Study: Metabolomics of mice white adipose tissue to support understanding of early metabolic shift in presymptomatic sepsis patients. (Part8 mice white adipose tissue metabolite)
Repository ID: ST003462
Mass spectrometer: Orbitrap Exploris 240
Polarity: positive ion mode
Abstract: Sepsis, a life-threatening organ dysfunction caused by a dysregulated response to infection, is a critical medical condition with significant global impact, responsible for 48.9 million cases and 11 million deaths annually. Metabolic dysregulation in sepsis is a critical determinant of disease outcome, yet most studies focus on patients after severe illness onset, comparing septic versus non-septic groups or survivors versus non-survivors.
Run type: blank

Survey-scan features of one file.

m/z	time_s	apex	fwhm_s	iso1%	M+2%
556.342	678	1.3e5	7	-	-
479.371	678	9.5e4	23	-	-
237.221	678	8.5e4	15	-	-
144.066	678	8.4e4	39	-	-
433.332	678	7.8e4	6	-	-
549.507	678	6.8e4	5	-	-
511.327	678	5.6e4	11	-	-
668.685	678	5.0e4	6	-	-
688.421	679	2.8e5	7	59	-
557.348	679	1.3e5	63	-	-
315.253	679	8.5e4	14	-	-
587.868	679	7.7e4	21	-	-
199.126	679	7.0e4	19	-	-
237.148	679	6.4e4	7	-	-
221.154	679	6.4e4	5	-	-
103.075	679	6.2e4	26	-	-
125.032	679	6.1e4	5	-	-
106.086	679	6.0e4	8	-	-
280.263	679	2.4e5	5	-	-
109.065	679	8.0e4	26	-	-
302.245	679	6.8e4	3	-	-
253.143	679	6.7e4	29	-	-
192.008	679	6.4e4	14	-	-
366.373	679	5.1e4	9	-	-
644.394	680	2.4e5	6	58	-
600.368	680	1.9e5	6	61	-
448.337	680	1.1e5	7	-	-
452.358	680	1.0e5	4	-	-
136.990	680	8.2e4	62	-	-
527.434	680	8.0e4	7	-	-
267.268	680	7.2e4	4	-	-
163.075	680	7.1e4	47	-	-
244.227	680	6.1e4	20	-	-
700.428	680	6.0e4	7	-	-
127.112	681	7.6e4	61	-	-
349.237	681	1.8e5	5	-	-
198.185	681	7.8e4	31	-	-
532.711	681	7.8e4	25	-	-
127.075	681	7.4e4	5	-	-
593.442	681	6.4e4	6	-	-
